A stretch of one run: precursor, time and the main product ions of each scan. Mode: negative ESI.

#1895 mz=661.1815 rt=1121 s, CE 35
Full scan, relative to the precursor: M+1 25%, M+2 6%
[376.4348]=3  [381.8452]=10  [411.3075]=2  [430.2634]=2  [436.1752]=8  [454.2368]=2  [471.2538]=20  [472.2565]=41  [486.2432]=5  [496.5227]=2
[514.3361]=25  [567.4374]=2  [568.3882]=7  [583.9008]=3  [586.2095]=49  [601.6292]=7  [602.3170]=13  [618.2416]=4  [619.1373]=3  [620.2732]=7
[629.2537]=18  [630.2534]=100  [644.1508]=21

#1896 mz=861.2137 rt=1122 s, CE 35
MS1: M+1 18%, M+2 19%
[647.2629]=100  [684.6613]=55  [687.3759]=37

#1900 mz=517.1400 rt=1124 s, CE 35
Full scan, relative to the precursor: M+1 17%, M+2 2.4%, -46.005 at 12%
[175.0973]=100  [176.0904]=23  [327.8184]=11  [364.0408]=11  [374.8857]=12  [388.1801]=17  [419.9569]=17  [428.1071]=9  [429.8781]=22  [446.2450]=11

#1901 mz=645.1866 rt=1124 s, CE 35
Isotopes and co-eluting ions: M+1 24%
[321.0109]=3  [435.0528]=9  [452.9916]=14  [468.7736]=8  [471.2556]=4  [495.1196]=4  [513.1878]=42  [525.1964]=4  [552.7597]=2  [567.2582]=33
[580.9225]=8  [585.2936]=100  [603.3172]=13

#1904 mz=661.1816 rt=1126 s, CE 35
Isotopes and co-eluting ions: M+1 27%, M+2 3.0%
[411.0768]=4  [453.1356]=11  [471.2764]=70  [495.2144]=6  [513.2026]=18  [567.0956]=13  [569.1549]=4  [585.2878]=47  [601.0944]=12  [611.1357]=3
[617.1629]=2  [619.2747]=11  [629.1953]=100  [643.1710]=29

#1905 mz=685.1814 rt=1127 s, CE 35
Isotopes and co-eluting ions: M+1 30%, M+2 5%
[217.0480]=2  [303.0391]=7  [321.0001]=7  [343.0652]=4  [345.0314]=6  [362.9545]=4  [437.1089]=3  [479.2422]=3  [521.2322]=14  [539.0375]=11
[581.1410]=23  [625.1087]=24  [667.1478]=100

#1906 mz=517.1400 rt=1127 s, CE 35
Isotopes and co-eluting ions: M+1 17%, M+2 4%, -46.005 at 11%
[175.0432]=100  [176.0733]=17  [328.1652]=10  [342.3242]=9  [383.8436]=10  [388.2936]=28  [420.1434]=28  [457.9537]=6  [500.1859]=32

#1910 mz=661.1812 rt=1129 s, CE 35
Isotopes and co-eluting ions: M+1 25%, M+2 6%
[279.1634]=2  [411.0637]=4  [453.2184]=8  [471.2482]=69  [481.1941]=3  [495.2379]=6  [507.2332]=3  [513.2340]=16  [535.2455]=2  [549.1613]=2
[567.1920]=22  [585.2972]=45  [601.2180]=9  [611.2683]=2  [617.1788]=2  [619.2098]=9  [629.2538]=100  [643.1832]=25

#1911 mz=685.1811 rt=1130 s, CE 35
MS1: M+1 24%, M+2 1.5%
[216.9654]=4  [303.1325]=8  [321.1738]=3  [344.9955]=7  [362.9210]=5  [479.1361]=2  [521.2187]=23  [539.0916]=5  [581.1432]=21  [625.1495]=16
[667.1590]=100

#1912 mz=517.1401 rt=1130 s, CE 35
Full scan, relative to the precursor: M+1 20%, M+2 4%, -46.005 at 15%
[175.0771]=100  [175.8589]=57  [293.8472]=9  [344.0820]=43  [386.8328]=20  [387.9495]=54  [389.9482]=23  [420.0208]=28  [427.1118]=23  [498.0535]=42

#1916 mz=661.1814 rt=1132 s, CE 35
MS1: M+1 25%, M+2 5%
[411.2374]=7  [434.9604]=3  [453.1891]=9  [471.2667]=48  [481.2509]=3  [495.2678]=4  [507.2971]=2  [513.1873]=12  [567.1790]=14  [585.2833]=33
[601.2665]=10  [617.1558]=3  [619.2281]=10  [629.2628]=100  [643.2690]=21

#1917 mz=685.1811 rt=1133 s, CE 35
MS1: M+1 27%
[303.0535]=6  [321.0435]=7  [343.0165]=2  [345.0277]=3  [363.2631]=5  [521.1223]=28  [539.0226]=11  [581.1864]=16  [625.1821]=24  [642.6584]=2
[667.1328]=100

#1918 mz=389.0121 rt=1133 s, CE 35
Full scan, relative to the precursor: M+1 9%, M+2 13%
[175.0196]=100  [191.0114]=4  [341.3431]=3  [342.1637]=4  [343.1553]=9

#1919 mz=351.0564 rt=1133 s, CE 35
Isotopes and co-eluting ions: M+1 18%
[127.1337]=4  [175.0763]=100  [261.2679]=10  [261.9872]=3  [263.0392]=14  [264.8019]=3  [268.3052]=3  [276.9554]=3  [278.9434]=10  [281.3211]=4
[304.9386]=8  [307.1805]=40  [333.1242]=27  [333.9815]=3

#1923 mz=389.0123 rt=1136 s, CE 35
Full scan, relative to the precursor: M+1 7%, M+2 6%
[175.0202]=100  [190.9632]=3  [342.2631]=3  [343.0822]=12  [370.9435]=3

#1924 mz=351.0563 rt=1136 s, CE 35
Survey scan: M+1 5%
[127.0991]=17  [128.9341]=6  [133.0612]=3  [142.8668]=20  [161.0512]=7  [170.9536]=5  [174.9730]=100  [176.9085]=4  [217.1256]=8  [229.1009]=8
[239.1537]=12  [246.8732]=6  [260.8735]=13  [278.9771]=9  [293.0537]=12  [305.1627]=49  [307.1493]=44  [323.3680]=7  [332.9334]=12

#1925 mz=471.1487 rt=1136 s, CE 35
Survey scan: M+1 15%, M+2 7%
[251.1270]=2  [294.9279]=3  [341.1886]=100  [387.0923]=10  [424.5194]=4  [425.1763]=15

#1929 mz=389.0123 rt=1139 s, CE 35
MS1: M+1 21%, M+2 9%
[174.9664]=100  [191.1120]=2  [342.0812]=6  [343.1321]=16  [371.0072]=2

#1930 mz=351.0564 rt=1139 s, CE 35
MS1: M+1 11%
[129.0447]=15  [175.0657]=100  [189.1394]=9  [224.7792]=5  [234.7942]=2  [261.0948]=3  [263.0757]=6  [265.1906]=5  [267.1381]=3  [268.2362]=5
[281.1923]=6  [306.3630]=9  [307.0244]=40  [309.1978]=3  [320.9343]=8  [331.1184]=5  [332.9035]=20  [334.9671]=4

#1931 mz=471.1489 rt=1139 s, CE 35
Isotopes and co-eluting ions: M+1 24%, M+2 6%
[178.9767]=3  [295.0255]=4  [337.1063]=3  [341.2070]=100  [387.0293]=20  [425.0419]=34  [453.2223]=3

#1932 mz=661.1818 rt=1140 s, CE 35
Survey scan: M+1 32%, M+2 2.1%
[261.0829]=2  [298.0663]=3  [382.1063]=4  [394.1138]=3  [435.1153]=2  [454.2673]=7  [471.1547]=22  [472.1574]=58  [496.1959]=3  [507.3423]=3
[513.3216]=2  [514.2285]=9  [526.2306]=2  [542.2329]=4  [544.1489]=2  [549.9376]=4  [551.4501]=2  [567.2850]=6  [569.9233]=10  [570.5858]=4
[584.5167]=8  [585.2335]=2  [586.2573]=53  [602.2765]=12  [612.1488]=3  [620.1955]=7  [630.0406]=100  [644.1082]=45

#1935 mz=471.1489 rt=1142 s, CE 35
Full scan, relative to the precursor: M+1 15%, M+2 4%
[295.0641]=6  [297.1356]=2  [341.1867]=100  [387.0479]=13  [424.9870]=34  [441.1260]=3

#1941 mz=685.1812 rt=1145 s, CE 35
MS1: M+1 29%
[218.1257]=4  [304.0154]=4  [321.2647]=2  [345.0196]=2  [363.0312]=6  [509.3690]=5  [522.2577]=15  [539.1599]=3  [540.0341]=3  [582.0056]=3
[626.0873]=25  [667.4280]=15  [668.1555]=100

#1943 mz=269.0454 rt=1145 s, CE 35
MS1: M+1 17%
[114.9080]=3  [117.0211]=4  [129.0832]=2  [132.9410]=32  [149.0352]=30  [151.0704]=12  [159.1614]=5  [167.0567]=5  [180.1366]=3  [180.9804]=4
[181.9464]=2  [183.1438]=6  [185.2382]=4  [197.1985]=7  [201.1156]=16  [210.1467]=4  [212.8542]=2  [223.0624]=100  [224.1128]=3  [225.1032]=64
[226.0438]=8  [227.0190]=10  [241.0829]=4  [251.1814]=8

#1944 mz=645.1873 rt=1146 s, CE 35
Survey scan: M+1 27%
[274.8885]=2  [434.8743]=7  [453.2992]=10  [468.9246]=2  [470.9314]=5  [513.2485]=37  [525.3647]=3  [535.1942]=3  [553.4147]=2  [555.1542]=2
[567.2612]=22  [585.2330]=100

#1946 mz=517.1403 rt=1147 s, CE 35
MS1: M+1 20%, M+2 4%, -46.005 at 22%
[175.0627]=100  [282.8921]=4  [297.0714]=2  [325.0610]=5  [336.9578]=3  [337.7029]=6  [341.0531]=10  [343.3104]=6  [349.1145]=3  [373.0996]=13
[383.1619]=26  [396.9022]=4  [419.2653]=6  [427.0834]=5  [454.8262]=4  [470.9241]=30  [486.9879]=2  [498.6995]=18

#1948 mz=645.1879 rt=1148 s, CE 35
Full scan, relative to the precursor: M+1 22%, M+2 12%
[376.8964]=4  [381.2122]=11  [453.1135]=11  [507.2964]=2  [513.2085]=43  [515.0021]=2  [534.8369]=4  [537.1426]=3  [567.0836]=25  [567.6960]=2
[581.0067]=3  [585.2511]=100  [603.4110]=3  [613.0369]=3

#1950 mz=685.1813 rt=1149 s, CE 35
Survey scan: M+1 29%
[303.2781]=4  [320.9554]=3  [322.0685]=5  [346.3586]=2  [418.4622]=2  [521.0497]=7  [522.2690]=12  [538.8635]=6  [540.1185]=8  [551.2946]=2
[555.9915]=5  [581.2667]=20  [582.3181]=16  [625.7446]=16  [626.3970]=6  [667.1768]=19  [668.2187]=100

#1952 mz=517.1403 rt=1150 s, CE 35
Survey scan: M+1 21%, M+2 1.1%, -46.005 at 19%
[175.0783]=100  [275.1425]=3  [289.2059]=5  [293.2255]=3  [319.2363]=3  [325.2789]=2  [333.0480]=5  [342.1674]=6  [354.9280]=3  [382.1472]=2
[395.4218]=6  [418.8055]=5  [426.7861]=3  [485.3685]=7  [487.1306]=3  [497.2421]=2  [498.9164]=3

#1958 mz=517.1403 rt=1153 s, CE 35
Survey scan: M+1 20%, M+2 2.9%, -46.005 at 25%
[174.9859]=100  [190.8369]=3  [219.0991]=4  [349.3668]=2  [387.0942]=5  [401.3442]=2  [415.0582]=3  [419.1712]=5  [454.9462]=3  [470.0264]=2
[471.2471]=2  [487.0124]=4

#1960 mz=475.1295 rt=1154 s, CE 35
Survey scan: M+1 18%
[132.9989]=35  [175.0138]=18  [240.8475]=25  [269.1310]=9  [292.9375]=17  [303.0865]=7  [315.1268]=9  [327.0580]=31  [343.2817]=29  [344.9518]=24
[356.9761]=10  [373.2379]=26  [374.9197]=45  [385.2637]=36  [413.0761]=33  [421.3487]=21  [427.2478]=9  [429.1244]=10  [430.8223]=20  [455.2398]=36
[456.8844]=100  [457.5106]=39

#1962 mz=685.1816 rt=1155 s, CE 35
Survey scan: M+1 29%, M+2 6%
[303.0795]=3  [321.2139]=9  [423.9974]=6  [438.1892]=5  [479.2544]=2  [496.9982]=5  [498.3136]=3  [510.1434]=8  [520.6242]=7  [521.7099]=19
[522.3754]=13  [538.9315]=4  [540.2120]=2  [552.2218]=5  [564.8343]=2  [565.6356]=2  [581.0447]=11  [581.8347]=9  [625.1585]=3  [625.7986]=13
[626.4205]=4  [642.3381]=6  [667.6446]=73  [668.2509]=100

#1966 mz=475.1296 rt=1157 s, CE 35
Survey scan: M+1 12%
[133.0049]=26  [179.1629]=34  [223.0821]=19  [259.1901]=28  [265.0569]=41  [298.9874]=11  [301.1671]=10  [302.7867]=11  [307.2299]=10  [327.0159]=17
[338.8956]=17  [341.0108]=13  [345.1150]=12  [347.1799]=16  [372.9219]=17  [379.0604]=13  [385.0917]=100  [387.2822]=8  [429.0977]=10  [431.2024]=11
[457.1712]=59

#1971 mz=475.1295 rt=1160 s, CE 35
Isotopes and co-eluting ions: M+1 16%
[250.9181]=9  [259.0158]=29  [261.1176]=13  [279.1160]=13  [305.2635]=35  [317.0143]=58  [326.7774]=25  [329.0832]=9  [343.2436]=14  [346.9941]=46
[355.2629]=15  [359.0686]=39  [370.9597]=36  [385.1825]=85  [387.0523]=37  [390.8484]=16  [401.2787]=17  [411.8265]=18  [413.1076]=12  [416.9402]=27
[429.0070]=100  [431.1252]=14  [439.1581]=31  [442.0907]=27  [456.6629]=65  [457.3273]=45

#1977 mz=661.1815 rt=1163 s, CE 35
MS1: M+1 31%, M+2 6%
[411.2004]=6  [435.2121]=3  [453.1417]=5  [463.0594]=2  [471.2022]=80  [495.1006]=5  [507.2823]=5  [513.2498]=23  [535.1820]=3  [567.1407]=11
[569.1917]=6  [585.1907]=39  [601.2631]=17  [611.2355]=3  [617.3328]=3  [619.1635]=13  [629.2404]=100  [643.1906]=40

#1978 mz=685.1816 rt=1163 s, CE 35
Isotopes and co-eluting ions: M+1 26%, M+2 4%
[303.1727]=3  [321.1188]=6  [344.8358]=5  [363.1222]=5  [521.1465]=15  [539.0958]=7  [581.1801]=17  [625.2007]=26  [667.1460]=100

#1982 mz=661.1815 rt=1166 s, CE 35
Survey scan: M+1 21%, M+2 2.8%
[403.1998]=2  [411.2381]=4  [453.2207]=5  [471.2560]=60  [484.9055]=2  [495.0839]=6  [513.2129]=11  [553.3211]=2  [567.1633]=14  [585.1553]=44
[601.1700]=11  [611.3062]=3  [619.1273]=9  [629.2540]=100  [643.2659]=24

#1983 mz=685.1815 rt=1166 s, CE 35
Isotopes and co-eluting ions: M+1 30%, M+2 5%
[303.1826]=7  [321.0846]=6  [343.0020]=3  [345.1189]=5  [363.1547]=3  [479.1472]=7  [503.0142]=2  [521.1985]=20  [539.0046]=4  [580.9947]=11
[609.0081]=3  [625.1924]=18  [667.0884]=100

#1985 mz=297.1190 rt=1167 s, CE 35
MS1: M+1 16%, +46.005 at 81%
[88.8980]=12  [100.9576]=26  [113.0366]=24  [117.0707]=3  [118.9524]=8  [129.0074]=33  [131.0371]=9  [134.9431]=100  [143.1145]=16  [150.9804]=4
[161.0010]=33  [174.9882]=3  [178.9882]=33  [180.9635]=2  [183.9649]=2  [193.0671]=2  [213.1986]=9  [217.1231]=4  [225.2473]=3  [229.0546]=2
[237.2949]=5  [250.9941]=12  [253.1487]=16  [255.1900]=6  [267.9387]=4  [269.1594]=9  [279.1011]=17  [281.0403]=6  [281.9112]=12  [283.0728]=3

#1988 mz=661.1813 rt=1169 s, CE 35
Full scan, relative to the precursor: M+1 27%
[345.0336]=2  [411.2604]=6  [435.0980]=4  [452.9688]=4  [471.2744]=65  [494.8084]=6  [507.4238]=3  [513.2195]=25  [525.2431]=5  [535.0618]=4
[566.9730]=12  [567.5803]=4  [569.1627]=6  [585.2217]=51  [601.3752]=16  [617.4675]=2  [619.2148]=9  [629.1760]=100  [643.2415]=36

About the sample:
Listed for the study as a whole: Petroselinum crispum, blank sample
Instrument: LTQ-FT (Thermo Fisher Scientific)
This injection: treatment: greenhouse grown, 15N labeled; tissue: shoot; cultivar: Paramount; organism: Petroselinum crispum
Data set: LC-MS analysis of parsley
